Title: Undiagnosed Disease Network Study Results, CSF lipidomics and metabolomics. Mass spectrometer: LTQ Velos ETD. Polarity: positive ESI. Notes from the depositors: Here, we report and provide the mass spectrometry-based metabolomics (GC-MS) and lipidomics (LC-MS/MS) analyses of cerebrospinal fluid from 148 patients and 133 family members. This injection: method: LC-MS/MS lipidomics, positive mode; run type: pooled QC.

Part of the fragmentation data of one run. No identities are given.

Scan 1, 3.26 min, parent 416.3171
m/e: 123.1372 227.2052 297.2869 331.0175 335.1487 339.1824 353.0522 357.1433 358.1152 359.0627 365.3141 371.1597 380.1668 381.2735 384.2552 398.2513 399.1931 407.4283
RA: 7 5 5 5 5 8 9 11 8 8 5 6 8 21 16 27 100 7

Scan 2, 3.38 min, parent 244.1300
m/e: 102.0914 123.1171 168.0582 169.0613 170.0549 187.0721 188.0654 193.1393 244.1282
RA: 3 1 2 3 100 2 57 1 58

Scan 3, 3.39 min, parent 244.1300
m/e: 123.1606 144.1882 170.0466 188.0406 226.1487 227.1684
RA: 1 1 23 100 7 3

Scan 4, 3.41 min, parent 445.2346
m/e: 197.1871 271.2184 295.2045 313.1651 329.2638 357.2194 385.1230 387.2147 399.2108 401.0536 409.3155 410.3555 413.2250 427.2158 428.3554 429.1291 436.9212 445.2355
RA: 3 6 3 4 4 4 17 10 3 3 5 3 5 22 100 36 4 43

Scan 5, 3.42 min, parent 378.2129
m/e: 97.0644 99.0436 101.0598 113.0597 115.0752 123.0798 131.0707 146.1710 149.0766 206.1555 226.1002 279.2465 340.2877 342.1437 350.0067 360.1534 364.9164
RA: 9 7 6 6 7 5 4 3 7 10 3 3 3 6 5 100 4

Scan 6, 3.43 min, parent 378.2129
m/e: 98.9854 111.0571 113.0739 115.0839 140.9910 142.1480 157.1461 248.1323 301.2267 318.1488 332.3784 333.2334 337.1920 343.1125 346.3060 360.1719 361.2736 369.1639
RA: 8 6 12 8 8 6 8 6 9 14 6 6 8 13 45 100 34 9

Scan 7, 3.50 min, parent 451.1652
m/e: 331.1129 339.1806 363.2397 377.1509 387.2260 391.2260 393.2400 395.1159 407.1172 415.3128 419.3021 432.4945 433.2024 433.8890 442.1706
RA: 4 2 1 2 49 3 1 100 1 2 1 2 49 2 3

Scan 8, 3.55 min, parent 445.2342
m/e: 253.2153 271.1673 313.2478 325.1212 341.1038 357.1860 371.1422 385.2382 386.8493 389.2246 399.3294 403.2397 409.2782 413.3751 427.2845 428.2718 429.0774 436.6777
RA: 3 5 6 4 5 4 3 7 5 3 4 2 3 2 56 100 34 7

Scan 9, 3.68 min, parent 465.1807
m/e: 331.1277 369.2731 377.1444 387.1729 407.2470 408.2849 409.1233 433.1404 447.2329 448.2623
RA: 4 1 3 61 1 3 72 100 3 1

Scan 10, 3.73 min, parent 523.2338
m/e: 336.9675 351.2125 409.2395 421.2786 423.2263 433.3434 435.3078 443.8850 458.8966 463.1175 465.1824 477.2418 479.3259 491.3757 504.7174 505.3460 506.3252 514.7144
RA: 4 6 4 4 6 4 5 5 22 37 100 4 9 6 8 26 16 16

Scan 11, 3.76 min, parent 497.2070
m/e: 197.0476 245.1443 301.2343 371.2833 401.2137 409.1649 419.2240 419.8485 437.1139 439.2714 440.1862 441.1768 447.1808 454.9606 465.1973 479.2151
RA: 14 1 3 2 41 2 100 3 2 1 2 7 20 2 58 28

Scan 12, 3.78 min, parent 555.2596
m/e: 311.2300 367.3370 423.2849 425.2422 435.0710 437.3035 465.2890 467.3237 495.2332 496.3326 497.2286 499.0558 511.3265 513.2450 525.3504 537.4186 538.3729 546.6682
RA: 4 4 3 4 3 3 3 3 13 4 100 13 3 11 3 18 5 8

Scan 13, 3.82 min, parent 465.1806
m/e: 331.1195 369.1453 377.0769 387.1712 408.2628 409.1307 433.1277 433.7807 447.1975
RA: 4 1 3 67 4 44 100 2 1

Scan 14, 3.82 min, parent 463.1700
m/e: 147.1172 177.0317 275.0088 351.0402 407.1031 463.1667
RA: 1 1 14 20 100 33

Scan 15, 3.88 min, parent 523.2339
m/e: 335.2279 353.2585 367.4467 391.1671 397.1189 409.3231 423.3678 435.3629 443.3402 451.4275 461.3052 463.1628 465.1216 487.2572 504.3670 505.2154 506.2321 514.7717
RA: 4 5 3 5 4 4 3 4 4 4 4 25 100 3 6 21 9 52

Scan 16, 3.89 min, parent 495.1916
m/e: 195.0128 313.0912 369.1880 385.1276 439.1494 477.2758 495.1957
RA: 1 2 13 2 100 1 42

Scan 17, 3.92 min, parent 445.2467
m/e: 181.1428 222.9422 313.3188 315.1016 341.1914 371.3132 385.3196 387.2434 389.2007 399.3411 409.2207 410.2773 413.2014 415.2984 427.2684 428.3442 429.1244 436.8960
RA: 3 5 5 3 4 5 5 10 3 8 4 3 5 5 74 100 49 3

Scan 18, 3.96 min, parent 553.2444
m/e: 99.0294 109.9536 133.0859 174.9044 188.9356 258.2893 275.0370 275.0529 325.2756 338.3682 369.1862 381.2108 394.0364 439.1309 458.5172 495.1905 500.9561
RA: 7 7 12 7 6 8 6 6 8 7 16 7 6 28 8 100 10

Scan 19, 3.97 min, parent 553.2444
m/e: 251.0806 307.3361 309.2663 423.2399 465.2959 466.2925 493.2829 495.2031 496.1907 509.2549 509.9564 511.1497 513.7889 534.2734 535.3023 544.1083 544.8802 547.7903
RA: 2 2 2 4 6 4 11 100 3 3 2 2 2 3 13 6 4 2

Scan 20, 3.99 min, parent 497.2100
m/e: 197.0579 245.0958 301.1680 371.1958 401.2146 409.1763 419.1953 419.8474 437.2424 439.1003 440.2087 441.1474 447.1734 455.1881 465.1786 479.1816
RA: 14 1 3 3 45 3 100 3 1 3 7 12 24 2 61 30

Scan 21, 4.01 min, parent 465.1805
m/e: 331.1026 369.2536 377.0854 387.1806 408.2925 409.1179 433.1397 433.7852 465.1759
RA: 4 1 2 66 4 53 100 2 5

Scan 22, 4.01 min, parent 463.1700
m/e: 147.1172 177.0315 275.0087 351.0400 407.1030 463.1691
RA: 1 1 15 21 100 51

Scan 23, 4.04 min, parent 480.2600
m/e: 156.0025 164.0467 177.1130 179.0471 180.0423 181.0262 194.0572 194.7891 195.0420 268.0231 283.1095 294.9113 313.1200 351.0384 369.1835 407.1027 424.1292 463.1656
RA: 2 4 3 8 17 4 3 3 8 2 5 2 6 3 34 46 50 100

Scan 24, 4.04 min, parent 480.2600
m/e: 400.2955 407.1122 408.8065 423.4772 424.1474 425.1361 448.3478 463.1277 464.1147 471.9220
RA: 8 1 1 1 11 3 1 100 4 18

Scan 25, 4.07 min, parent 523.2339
m/e: 290.8500 363.1051 393.2586 421.1880 462.1880 463.1084 464.1732 465.1445 480.2925 481.3136 486.3598 488.3243 491.1470 502.3744 504.4933 505.2898 506.1721 517.0970
RA: 3 4 2 2 2 13 6 100 2 2 2 4 3 2 4 10 11 6

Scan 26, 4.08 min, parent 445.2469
m/e: 209.1617 223.1252 255.1282 313.1306 316.3046 324.8195 357.2322 382.2556 385.1988 387.2258 389.4196 399.3905 426.1147 427.3374 428.2993 429.1489 439.7603 445.2495
RA: 2 3 3 4 4 2 3 2 3 3 2 4 2 56 100 26 3 19

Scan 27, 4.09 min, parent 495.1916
m/e: 195.0358 313.1043 369.1886 383.0157 385.1499 439.1047 439.8520 463.2276
RA: 1 1 13 1 2 100 3 2

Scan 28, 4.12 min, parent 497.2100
m/e: 197.0575 245.1091 301.1438 370.1887 371.1966 401.2568 409.1446 419.2279 439.1761 440.1830 441.1705 447.1939 465.2183 465.9767 479.2277 497.2165
RA: 13 1 3 1 2 43 2 100 3 10 12 22 57 2 25 6

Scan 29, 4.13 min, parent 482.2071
m/e: 297.2173 401.1892 419.3133 419.9698 421.1727 422.2412 423.2433 424.1855 425.2596 426.1150 440.1725 446.3654 447.3410 463.2502 464.3740 465.2142 473.0992 474.0923
RA: 2 2 2 2 2 2 2 2 3 2 7 2 2 4 12 100 4 2

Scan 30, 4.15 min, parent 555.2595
m/e: 295.2714 309.0850 425.1960 457.1904 467.3306 470.1458 492.9313 495.2319 496.4011 497.2346 498.9890 499.9196 511.1044 513.4004 536.4064 537.3131 538.2716 546.8521
RA: 2 1 2 1 2 2 14 8 9 100 18 2 2 10 2 7 2 2
